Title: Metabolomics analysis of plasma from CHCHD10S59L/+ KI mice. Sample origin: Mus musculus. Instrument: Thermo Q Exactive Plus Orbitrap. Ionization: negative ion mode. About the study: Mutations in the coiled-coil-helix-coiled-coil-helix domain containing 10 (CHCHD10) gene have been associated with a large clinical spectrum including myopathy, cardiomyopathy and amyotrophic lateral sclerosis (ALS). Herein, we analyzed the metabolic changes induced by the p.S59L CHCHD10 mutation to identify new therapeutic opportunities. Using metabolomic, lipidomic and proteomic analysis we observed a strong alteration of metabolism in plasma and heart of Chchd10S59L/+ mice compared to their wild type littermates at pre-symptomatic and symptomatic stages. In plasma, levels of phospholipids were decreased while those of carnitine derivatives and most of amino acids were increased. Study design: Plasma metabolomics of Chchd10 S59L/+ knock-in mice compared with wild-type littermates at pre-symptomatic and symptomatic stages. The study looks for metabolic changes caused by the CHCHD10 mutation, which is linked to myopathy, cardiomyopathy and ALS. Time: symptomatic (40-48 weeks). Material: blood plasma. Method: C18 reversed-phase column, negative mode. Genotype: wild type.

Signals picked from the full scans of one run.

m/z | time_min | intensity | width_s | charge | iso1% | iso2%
201.113 | 9.73 | 2.2e5 | 5 | - | - | -
345.055 | 9.73 | 1.1e6 | 7 | - | - | -
407.025 | 9.73 | 3.7e5 | 7 | - | - | -
413.042 | 9.73 | 3.2e5 | 6 | - | - | -
293.041 | 9.73 | 3.0e5 | 5 | - | - | -
340.041 | 9.73 | 1.9e5 | 5 | - | - | -
318.204 | 9.74 | 2.4e5 | 3 | - | - | -
118.926 | 9.74 | 3.7e5 | 4 | - | - | -
117.918 | 9.75 | 5.1e5 | 6 | - | - | -
258.135 | 9.75 | 3.6e5 | 3 | - | - | -
269.140 | 9.75 | 2.2e5 | 6 | - | - | -
179.034 | 9.76 | 4.3e5 | 3 | - | - | -
391.188 | 9.76 | 1.8e5 | 4 | - | - | -
254.995 | 9.76 | 2.7e5 | 5 | - | - | -
146.938 | 9.76 | 1.9e5 | 6 | - | - | -
257.103 | 9.76 | 1.6e5 | 6 | - | - | -
107.049 | 9.78 | 2.0e5 | 6 | - | - | -
353.209 | 9.78 | 1.8e5 | 3 | - | - | -
271.130 | 9.79 | 2.6e5 | 10 | - | - | -
299.162 | 9.79 | 5.6e5 | 10 | 1 | 15 | -
145.050 | 9.80 | 8.9e5 | 34 | - | - | -
118.926 | 9.80 | 3.4e5 | 1 | - | - | -
226.145 | 9.80 | 2.7e5 | 3 | 1 | 20 | -
357.240 | 9.80 | 2.0e5 | 3 | - | - | -
277.106 | 9.80 | 1.7e5 | 4 | - | - | -
213.074 | 9.80 | 3.5e5 | 9 | - | - | -
255.124 | 9.80 | 9.2e5 | 13 | 1 | 15 | -
203.128 | 9.81 | 7.2e5 | 4 | 1 | 14 | -
259.119 | 9.81 | 7.1e5 | 4 | 1 | 15 | -
271.117 | 9.81 | 6.1e5 | 4 | 1 | 11 | -
162.055 | 9.81 | 6.0e5 | 3 | 1 | 10 | -
339.104 | 9.81 | 2.1e5 | 4 | - | - | -
307.078 | 9.81 | 3.3e5 | 4 | - | - | -
301.061 | 9.82 | 3.0e5 | 4 | 1 | 12 | -
417.131 | 9.82 | 2.7e5 | 3 | - | - | -
165.978 | 9.82 | 2.6e5 | 15 | - | - | -
469.165 | 9.83 | 9.8e5 | 3 | - | - | -
295.167 | 9.83 | 2.5e5 | 3 | 1 | 19 | -
280.117 | 9.83 | 2.0e5 | 3 | - | - | -
373.190 | 9.83 | 3.8e5 | 3 | 1 | 18 | 27
118.926 | 9.83 | 3.2e5 | 4 | - | - | -
470.168 | 9.84 | 3.0e5 | 3 | 1 | 18 | -
109.028 | 9.84 | 2.2e5 | 13 | - | - | -
252.070 | 9.85 | 1.9e5 | 3 | - | - | -
336.144 | 9.86 | 4.7e5 | 3 | - | - | -
460.213 | 9.86 | 2.9e5 | 4 | 1 | 28 | -
152.034 | 9.86 | 2.9e5 | 4 | - | - | -
183.102 | 9.86 | 1.8e5 | 5 | - | - | -
331.180 | 9.86 | 2.5e5 | 3 | - | - | -
427.155 | 9.86 | 2.0e5 | 3 | 1 | 26 | -
279.085 | 9.86 | 1.9e5 | 3 | - | - | -
333.094 | 9.86 | 1.7e5 | 4 | - | - | -
222.080 | 9.87 | 9.7e5 | 5 | - | - | -
265.106 | 9.87 | 7.1e5 | 4 | - | - | -
194.045 | 9.87 | 3.8e5 | 3 | - | - | -
211.097 | 9.87 | 9.6e5 | 4 | 1 | 14 | -
359.126 | 9.88 | 8.4e5 | 3 | 1 | 18 | -
167.107 | 9.88 | 2.2e5 | 3 | - | - | -
177.055 | 9.88 | 1.7e5 | 3 | - | - | -
426.204 | 9.88 | 7.4e5 | 3 | 1 | 29 | -
173.118 | 9.88 | 6.0e5 | 5 | 1 | 10 | -
372.193 | 9.89 | 1.9e5 | 3 | - | - | -
185.027 | 9.89 | 7.1e5 | 6 | - | - | -
253.051 | 9.89 | 3.8e5 | 3 | 1 | 15 | -
377.222 | 9.90 | 2.4e5 | 4 | 1 | 21 | 39
201.113 | 9.90 | 2.0e5 | 6 | - | - | -
227.129 | 9.91 | 4.0e5 | 4 | - | - | -
473.197 | 9.91 | 3.7e5 | 4 | 1 | 31 | 12
241.128 | 9.91 | 3.4e5 | 5 | - | - | -
460.319 | 9.91 | 1.7e5 | 3 | 1 | 29 | -
246.039 | 9.91 | 1.7e5 | 3 | - | - | -
178.050 | 9.91 | 7.0e5 | 4 | - | - | -
134.060 | 9.92 | 9.9e5 | 3 | 1 | 9 | -
415.246 | 9.92 | 4.1e5 | 3 | 1 | 22 | -
146.960 | 9.92 | 5.2e5 | 25 | - | - | -
325.156 | 9.92 | 3.4e5 | 3 | 1 | 23 | -
238.109 | 9.92 | 2.0e5 | 4 | - | - | -
200.129 | 9.92 | 1.8e5 | 4 | - | - | -
297.135 | 9.93 | 4.1e5 | 4 | 1 | 20 | -
308.112 | 9.93 | 3.1e5 | 5 | 1 | 16 | -
118.926 | 9.93 | 3.3e5 | 2 | - | - | -
189.113 | 9.94 | 2.9e5 | 14 | - | - | -
215.092 | 9.95 | 3.5e5 | 7 | 1 | 17 | -
296.149 | 9.95 | 2.1e5 | 5 | 1 | 24 | -
331.131 | 9.96 | 3.7e5 | 4 | 1 | 22 | -
255.114 | 9.96 | 8.9e5 | 4 | 1 | 18 | -
299.198 | 9.96 | 8.2e5 | 3 | 1 | 15 | -
155.071 | 9.96 | 2.9e5 | 3 | - | - | -
253.070 | 9.96 | 6.3e5 | 3 | 1 | 14 | -
245.103 | 9.96 | 5.0e5 | 4 | 1 | 11 | -
153.055 | 9.96 | 3.8e5 | 3 | - | - | -
280.117 | 9.96 | 3.3e5 | 3 | - | - | -
237.080 | 9.96 | 2.1e5 | 6 | - | - | -
357.240 | 9.97 | 6.1e5 | 4 | 1 | 22 | -
341.209 | 9.97 | 4.9e5 | 3 | - | - | -
257.140 | 9.97 | 4.3e5 | 6 | 1 | 15 | -
167.107 | 9.97 | 2.0e5 | 4 | - | - | -
168.139 | 9.97 | 1.7e5 | 3 | - | - | -
111.080 | 9.97 | 1.7e5 | 4 | - | - | -
118.926 | 9.97 | 3.4e5 | 3 | - | - | -
141.091 | 9.97 | 1.7e5 | 3 | - | - | -
157.086 | 9.97 | 1.6e5 | 5 | - | - | -
375.167 | 9.98 | 7.5e5 | 3 | 1 | 16 | -
371.219 | 9.98 | 1.9e5 | 7 | 1 | 21 | -
272.151 | 9.99 | 6.9e5 | 7 | 1 | 16 | -
397.149 | 9.99 | 1.9e5 | 3 | - | - | -
443.288 | 9.99 | 2.0e5 | 12 | - | - | -
118.926 | 10.00 | 3.1e5 | 2 | - | - | -
258.171 | 10.00 | 1.7e5 | 3 | - | - | -
351.168 | 10.00 | 1.6e5 | 4 | - | - | -
273.171 | 10.01 | 1.8e5 | 6 | - | - | -
495.181 | 10.01 | 1.7e5 | 3 | - | - | -
333.183 | 10.02 | 5.0e5 | 3 | 1 | 25 | -
225.113 | 10.03 | 9.5e5 | 4 | - | - | -
360.240 | 10.03 | 3.3e5 | 4 | 1 | 16 | -
301.166 | 10.03 | 1.8e5 | 7 | 1 | 23 | -
247.155 | 10.05 | 1.6e5 | 3 | - | - | -
118.926 | 10.05 | 3.3e5 | 2 | - | - | -
231.124 | 10.05 | 4.1e5 | 8 | - | - | -
272.104 | 10.05 | 2.6e5 | 4 | - | - | -
183.102 | 10.05 | 1.7e5 | 5 | - | - | -
236.127 | 10.06 | 3.7e5 | 3 | 1 | 15 | -
418.108 | 10.06 | 2.2e5 | 4 | - | - | -
412.091 | 10.06 | 1.7e5 | 3 | - | - | -
350.120 | 10.06 | 8.3e5 | 3 | - | - | -
199.097 | 10.06 | 4.2e5 | 5 | - | - | -
344.103 | 10.06 | 2.7e5 | 3 | - | - | -
197.118 | 10.06 | 2.4e5 | 4 | - | - | -
178.050 | 10.07 | 9.3e5 | 3 | - | - | -
134.060 | 10.07 | 8.6e5 | 3 | 1 | 10 | -
314.071 | 10.07 | 2.9e5 | 3 | - | - | -
298.098 | 10.07 | 2.0e5 | 3 | 1 | 22 | -
246.039 | 10.07 | 1.9e5 | 3 | - | - | -
442.092 | 10.07 | 3.1e5 | 3 | 1 | 27 | 42
475.183 | 10.07 | 2.4e5 | 4 | 1 | 25 | -
417.261 | 10.08 | 3.5e5 | 11 | 1 | 26 | -
169.086 | 10.08 | 2.4e5 | 3 | - | - | -
464.074 | 10.08 | 1.8e5 | 4 | - | - | -
325.177 | 10.08 | 1.7e5 | 5 | - | - | -
373.187 | 10.08 | 1.7e5 | 3 | - | - | -
227.090 | 10.09 | 8.7e5 | 3 | 1 | 10 | -
275.151 | 10.09 | 5.1e5 | 5 | - | - | -
118.926 | 10.09 | 3.0e5 | 1 | - | - | -
173.118 | 10.10 | 2.1e5 | 4 | - | - | -
312.182 | 10.10 | 2.0e5 | 3 | - | - | -
245.103 | 10.10 | 5.2e5 | 4 | - | - | -
385.235 | 10.12 | 8.9e5 | 19 | 1 | 25 | -
285.135 | 10.12 | 6.9e5 | 4 | 1 | 20 | -
441.171 | 10.12 | 3.8e5 | 3 | 1 | 32 | -
118.926 | 10.12 | 3.2e5 | 2 | - | - | -
345.196 | 10.12 | 3.1e5 | 3 | 1 | 17 | 33
200.092 | 10.12 | 2.1e5 | 11 | - | - | -
229.108 | 10.13 | 3.7e5 | 4 | 1 | 15 | -
259.119 | 10.13 | 3.5e5 | 5 | 1 | 21 | -
156.102 | 10.13 | 1.7e5 | 8 | - | - | -
257.140 | 10.14 | 5.6e5 | 4 | 1 | 16 | -
270.172 | 10.14 | 3.6e5 | 3 | 1 | 15 | -
585.210 | 10.15 | 2.4e5 | 4 | 1 | 27 | 56
253.070 | 10.15 | 2.0e5 | 3 | - | - | -
286.167 | 10.15 | 1.7e5 | 4 | - | - | -
251.129 | 10.15 | 2.4e5 | 4 | 1 | 16 | -
511.172 | 10.15 | 1.6e5 | 8 | 1 | 27 | 70
282.172 | 10.16 | 2.1e5 | 4 | - | - | -
244.156 | 10.16 | 1.9e5 | 4 | - | - | -
428.227 | 10.17 | 1.8e5 | 4 | - | - | -
118.926 | 10.17 | 3.4e5 | 4 | - | - | -
185.081 | 10.17 | 2.0e5 | 8 | - | - | -
311.151 | 10.18 | 2.0e5 | 5 | - | - | -
241.108 | 10.20 | 7.7e5 | 4 | - | - | -
321.182 | 10.20 | 2.3e5 | 3 | - | - | -
238.145 | 10.21 | 2.0e5 | 5 | - | - | -
291.122 | 10.21 | 5.9e5 | 4 | 1 | 15 | -
221.058 | 10.21 | 2.6e5 | 4 | - | - | -
325.214 | 10.21 | 2.2e5 | 4 | 1 | 20 | -
349.177 | 10.22 | 1.8e5 | 3 | 1 | 28 | -
117.918 | 10.22 | 6.1e5 | 29 | - | - | -
271.119 | 10.22 | 2.1e5 | 5 | - | - | -
211.097 | 10.22 | 3.8e5 | 4 | - | - | -
316.213 | 10.22 | 1.6e5 | 8 | - | - | -
245.140 | 10.23 | 6.5e5 | 4 | - | - | -
259.155 | 10.23 | 2.7e5 | 4 | - | - | -
310.932 | 10.24 | 6.9e5 | 37 | - | - | -
239.090 | 10.24 | 3.9e5 | 3 | - | - | -
444.218 | 10.24 | 9.0e5 | 4 | 1 | 20 | -
399.203 | 10.24 | 1.8e5 | 17 | - | - | -
347.162 | 10.24 | 1.7e5 | 9 | - | - | -
414.097 | 10.25 | 6.4e5 | 3 | 1 | 19 | 36
228.124 | 10.25 | 1.7e5 | 11 | - | - | -
285.135 | 10.25 | 6.1e5 | 4 | 1 | 18 | -
288.161 | 10.25 | 3.4e5 | 3 | 1 | 28 | -
214.108 | 10.26 | 1.8e5 | 6 | - | - | -
100.932 | 10.27 | 2.9e5 | 2 | - | - | -
118.926 | 10.28 | 3.4e5 | 2 | - | - | -
114.933 | 10.28 | 7.1e5 | 34 | - | - | -
372.214 | 10.28 | 3.6e5 | 4 | 1 | 24 | -
295.117 | 10.28 | 3.1e5 | 5 | - | - | -
292.087 | 10.28 | 1.8e5 | 4 | - | - | -
239.069 | 10.28 | 1.7e5 | 3 | - | - | -
199.097 | 10.28 | 1.7e5 | 5 | - | - | -
309.219 | 10.29 | 9.8e5 | 4 | 1 | 20 | -
326.071 | 10.29 | 7.6e5 | 3 | 1 | 15 | 14
356.103 | 10.29 | 6.3e5 | 3 | 1 | 19 | -
475.280 | 10.29 | 5.9e5 | 2 | 1 | 25 | -
284.104 | 10.29 | 5.7e5 | 4 | 1 | 12 | 37
313.177 | 10.29 | 5.6e5 | 8 | 1 | 18 | -
430.108 | 10.29 | 5.4e5 | 3 | 1 | 19 | -
450.248 | 10.29 | 4.6e5 | 2 | 1 | 29 | -
257.159 | 10.29 | 4.1e5 | 30 | - | - | -
423.213 | 10.29 | 3.8e5 | 3 | 1 | 21 | -
310.098 | 10.29 | 3.1e5 | 4 | - | - | -
313.120 | 10.29 | 2.8e5 | 3 | - | - | -
447.198 | 10.29 | 2.1e5 | 2 | - | - | -
323.021 | 10.29 | 1.9e5 | 4 | - | - | -
316.115 | 10.29 | 1.8e5 | 3 | - | - | -
262.122 | 10.29 | 1.6e5 | 2 | - | - | -
543.267 | 10.29 | 1.6e5 | 3 | - | - | -
183.102 | 10.29 | 7.4e5 | 4 | 1 | 12 | -
248.127 | 10.29 | 6.5e5 | 3 | 1 | 15 | -
285.066 | 10.29 | 5.9e5 | 4 | 1 | 16 | -
139.112 | 10.29 | 5.3e5 | 3 | 1 | 16 | -
472.230 | 10.29 | 4.3e5 | 2 | 1 | 25 | -
536.371 | 10.29 | 2.4e5 | 2 | 1 | 47 | -
371.068 | 10.29 | 2.3e5 | 3 | - | - | -
498.096 | 10.29 | 2.0e5 | 3 | - | - | -
421.041 | 10.29 | 1.8e5 | 3 | - | - | -
366.063 | 10.29 | 1.8e5 | 3 | - | - | -
492.079 | 10.29 | 1.8e5 | 3 | - | - | -
263.129 | 10.29 | 1.7e5 | 4 | - | - | -
425.217 | 10.30 | 2.3e5 | 3 | - | - | -
359.071 | 10.31 | 4.4e5 | 4 | 1 | 16 | -
353.054 | 10.31 | 3.5e5 | 4 | 1 | 17 | -
424.091 | 10.31 | 3.0e5 | 4 | - | - | -
413.266 | 10.31 | 1.8e5 | 6 | - | - | -
258.171 | 10.31 | 2.4e5 | 5 | - | - | -
232.127 | 10.31 | 1.6e5 | 7 | - | - | -
145.050 | 10.32 | 8.1e5 | 34 | - | - | -
118.926 | 10.32 | 3.6e5 | 6 | - | - | -
299.112 | 10.32 | 1.9e5 | 5 | - | - | -
329.161 | 10.32 | 1.8e5 | 8 | - | - | -
117.918 | 10.33 | 7.4e5 | 19 | - | - | -
321.182 | 10.33 | 2.3e5 | 3 | - | - | -
381.192 | 10.33 | 1.7e5 | 6 | - | - | -
439.244 | 10.33 | 2.0e5 | 3 | - | - | -
241.106 | 10.34 | 3.2e5 | 3 | - | - | -
253.145 | 10.34 | 3.8e5 | 3 | - | - | -
239.090 | 10.34 | 2.5e5 | 5 | - | - | -
291.122 | 10.35 | 5.8e5 | 3 | 1 | 16 | -
174.121 | 10.35 | 1.7e5 | 3 | - | - | -
425.267 | 10.36 | 3.7e5 | 3 | - | - | -
333.008 | 10.36 | 9.4e5 | 6 | - | - | -
270.143 | 10.36 | 4.2e5 | 5 | - | - | -
153.018 | 10.36 | 3.9e5 | 5 | - | - | -
440.277 | 10.36 | 2.6e5 | 3 | - | - | -
389.182 | 10.36 | 2.5e5 | 8 | - | - | -
511.213 | 10.37 | 1.6e5 | 3 | - | - | -
166.087 | 10.37 | 6.2e5 | 3 | 1 | 14 | -
565.063 | 10.37 | 1.7e5 | 5 | - | - | -
473.239 | 10.38 | 1.1e6 | 3 | 1 | 26 | 6
257.140 | 10.38 | 4.5e5 | 5 | - | - | -
531.197 | 10.38 | 4.0e5 | 3 | 1 | 30 | 38
351.071 | 10.38 | 3.5e5 | 5 | - | - | -
271.156 | 10.38 | 3.4e5 | 8 | - | - | -
373.056 | 10.38 | 3.1e5 | 4 | - | - | -
309.086 | 10.38 | 2.9e5 | 3 | - | - | -
283.083 | 10.38 | 2.9e5 | 3 | - | - | -
603.197 | 10.38 | 2.4e5 | 2 | - | - | -
237.080 | 10.38 | 2.4e5 | 15 | - | - | -
182.118 | 10.38 | 1.9e5 | 3 | - | - | -
557.200 | 10.38 | 1.8e5 | 3 | - | - | -
423.071 | 10.38 | 1.1e6 | 4 | 1 | 15 | -
491.058 | 10.38 | 6.4e5 | 5 | 1 | 16 | -
114.933 | 10.38 | 6.3e5 | 13 | - | - | -
609.214 | 10.38 | 4.6e5 | 2 | 1 | 20 | -
497.075 | 10.38 | 3.3e5 | 4 | - | - | -
671.185 | 10.38 | 3.1e5 | 2 | 1 | 24 | -
343.213 | 10.38 | 2.5e5 | 11 | - | - | -
433.030 | 10.38 | 2.1e5 | 4 | - | - | -
377.074 | 10.38 | 1.9e5 | 5 | - | - | -
334.011 | 10.38 | 1.8e5 | 7 | - | - | -
157.086 | 10.39 | 4.6e5 | 3 | - | - | -
324.143 | 10.39 | 4.5e5 | 8 | - | - | -
367.224 | 10.39 | 3.0e5 | 4 | 1 | 24 | -
419.059 | 10.39 | 2.1e5 | 4 | - | - | -
325.050 | 10.39 | 1.8e5 | 3 | - | - | -
242.140 | 10.39 | 5.4e5 | 56 | - | - | -
441.043 | 10.39 | 1.7e5 | 4 | - | - | -
357.240 | 10.40 | 3.9e5 | 4 | - | - | -
355.083 | 10.40 | 2.7e5 | 3 | - | - | -
253.106 | 10.40 | 1.8e5 | 4 | - | - | -
207.012 | 10.40 | 5.2e5 | 13 | 1 | 12 | -
169.086 | 10.40 | 3.2e5 | 4 | - | - | -
356.081 | 10.40 | 2.0e5 | 48 | - | - | -
385.224 | 10.41 | 4.5e5 | 10 | 1 | 23 | -
433.293 | 10.41 | 3.1e5 | 3 | 1 | 29 | -
401.266 | 10.41 | 2.4e5 | 3 | 1 | 27 | -
273.135 | 10.41 | 7.0e5 | 4 | 1 | 14 | -
118.926 | 10.41 | 3.7e5 | 2 | - | - | -
244.119 | 10.41 | 1.6e5 | 4 | - | - | -
296.187 | 10.42 | 2.2e5 | 6 | 1 | 22 | -
564.087 | 10.42 | 1.7e5 | 5 | - | - | -
242.176 | 10.43 | 4.2e5 | 3 | - | - | -
141.091 | 10.43 | 3.0e5 | 4 | - | - | -
227.129 | 10.44 | 7.0e5 | 5 | - | - | -
482.084 | 10.44 | 3.5e5 | 4 | 1 | 23 | 35
241.108 | 10.45 | 2.1e5 | 5 | - | - | -
255.122 | 10.46 | 6.5e5 | 3 | 1 | 13 | -
245.140 | 10.46 | 1.1e6 | 4 | - | - | -
365.197 | 10.46 | 3.9e5 | 9 | - | - | -
268.117 | 10.46 | 3.1e5 | 3 | 1 | 14 | -
375.157 | 10.46 | 2.2e5 | 6 | - | - | -
259.119 | 10.47 | 4.0e5 | 4 | 1 | 14 | -
188.137 | 10.47 | 3.0e5 | 3 | - | - | -
323.109 | 10.47 | 2.7e5 | 4 | - | - | -
313.128 | 10.47 | 2.0e5 | 4 | - | - | -
239.048 | 10.47 | 4.8e5 | 3 | 1 | 15 | 45
211.097 | 10.48 | 3.0e5 | 4 | 1 | 14 | -
263.129 | 10.48 | 2.8e5 | 3 | - | - | -
385.235 | 10.48 | 2.2e5 | 4 | 1 | 19 | -
299.150 | 10.49 | 4.6e5 | 4 | 1 | 15 | -
239.078 | 10.49 | 2.4e5 | 8 | - | - | -
313.120 | 10.50 | 1.7e5 | 2 | - | - | -
407.218 | 10.50 | 5.3e5 | 3 | 1 | 22 | -
335.172 | 10.52 | 1.8e5 | 3 | - | - | -
239.129 | 10.52 | 1.6e5 | 6 | - | - | -
197.118 | 10.53 | 5.8e5 | 5 | 1 | 13 | -
289.166 | 10.53 | 2.7e5 | 4 | - | - | -
301.039 | 10.53 | 2.3e5 | 3 | - | - | -
261.171 | 10.53 | 8.0e5 | 3 | 1 | 13 | -
239.090 | 10.54 | 2.1e5 | 4 | - | - | -
214.145 | 10.54 | 3.8e5 | 4 | - | - | -
266.989 | 10.54 | 2.6e5 | 3 | - | - | -
325.166 | 10.55 | 2.3e5 | 5 | - | - | -
364.136 | 10.55 | 2.6e5 | 3 | - | - | -
411.158 | 10.56 | 6.1e5 | 2 | 1 | 21 | 32
118.926 | 10.56 | 3.2e5 | 3 | - | - | -
166.924 | 10.56 | 1.8e5 | 12 | - | - | -
257.140 | 10.56 | 4.9e5 | 7 | - | - | -
213.113 | 10.57 | 6.9e5 | 5 | - | - | -
100.925 | 10.58 | 3.0e5 | 9 | - | - | -
118.926 | 10.58 | 4.6e5 | 2 | - | - | -
207.051 | 10.58 | 3.3e5 | 325 | - | - | -
271.156 | 10.58 | 3.2e5 | 3 | - | - | -
552.402 | 10.58 | 1.8e5 | 2 | - | - | -
114.933 | 10.59 | 8.8e5 | 77 | - | - | -
146.960 | 10.59 | 6.1e5 | 33 | - | - | -
273.135 | 10.59 | 4.4e5 | 4 | - | - | -
225.132 | 10.59 | 3.3e5 | 14 | - | - | -
110.975 | 10.59 | 2.5e5 | 3 | - | - | -
301.123 | 10.59 | 2.1e5 | 4 | - | - | -
325.127 | 10.59 | 1.8e5 | 4 | - | - | -
589.390 | 10.59 | 6.8e5 | 3 | - | - | -
146.938 | 10.59 | 3.4e5 | 99 | - | - | -
157.011 | 10.59 | 3.1e5 | 59 | - | - | -
372.902 | 10.59 | 2.4e5 | 10 | - | - | -
442.173 | 10.59 | 2.0e5 | 3 | - | - | -
217.017 | 10.59 | 2.0e5 | 5 | - | - | -
483.345 | 10.59 | 1.8e5 | 2 | - | - | -
214.108 | 10.60 | 3.4e5 | 6 | - | - | -
153.018 | 10.60 | 2.9e5 | 13 | - | - | -
411.250 | 10.60 | 2.3e5 | 3 | - | - | -
366.241 | 10.60 | 2.1e5 | 3 | - | - | -
266.140 | 10.60 | 2.1e5 | 5 | - | - | -
118.932 | 10.60 | 1.8e5 | 23 | - | - | -
413.267 | 10.60 | 5.7e5 | 3 | 1 | 28 | -
305.137 | 10.60 | 4.6e5 | 3 | - | - | -
614.332 | 10.60 | 4.3e5 | 7 | 1 | 32 | -
169.086 | 10.60 | 3.1e5 | 3 | - | - | -
132.867 | 10.60 | 3.1e5 | 15 | - | - | -
415.282 | 10.60 | 2.6e5 | 4 | - | - | -
268.869 | 10.60 | 2.0e5 | 3 | - | - | -
441.171 | 10.61 | 6.4e5 | 3 | - | - | -
159.102 | 10.61 | 6.1e5 | 9 | - | - | -
100.925 | 10.61 | 3.8e5 | 6 | - | - | -
457.189 | 10.61 | 3.6e5 | 5 | - | - | -
259.119 | 10.61 | 3.0e5 | 4 | - | - | -
257.176 | 10.61 | 2.8e5 | 3 | - | - | -
100.932 | 10.61 | 2.6e5 | 5 | - | - | -
325.241 | 10.61 | 2.0e5 | 3 | - | - | -
590.393 | 10.61 | 1.8e5 | 4 | - | - | -
117.918 | 10.61 | 9.5e5 | 5 | - | - | -
61.987 | 10.61 | 4.1e5 | 3 | - | - | -
383.208 | 10.61 | 3.4e5 | 7 | - | - | -
503.214 | 10.61 | 3.1e5 | 3 | - | - | -
126.904 | 10.61 | 2.6e5 | 8 | - | - | -
317.161 | 10.61 | 1.7e5 | 4 | - | - | -
128.949 | 10.62 | 7.0e5 | 5 | - | - | -
185.081 | 10.62 | 4.6e5 | 3 | - | - | -
438.231 | 10.62 | 4.4e5 | 3 | - | - | -
132.941 | 10.62 | 4.2e5 | 6 | - | - | -
246.887 | 10.62 | 2.7e5 | 8 | - | - | -
245.013 | 10.62 | 2.6e5 | 5 | - | - | -
388.234 | 10.62 | 2.5e5 | 6 | - | - | -
467.313 | 10.62 | 2.4e5 | 3 | - | - | -
379.060 | 10.62 | 2.3e5 | 3 | - | - | -
351.193 | 10.62 | 1.9e5 | 4 | - | - | -
159.978 | 10.62 | 1.6e5 | 4 | - | - | -
453.191 | 10.62 | 2.9e5 | 5 | - | - | -
403.198 | 10.62 | 2.6e5 | 5 | - | - | -
514.894 | 10.62 | 2.5e5 | 23 | - | - | -
407.207 | 10.62 | 1.7e5 | 4 | - | - | -
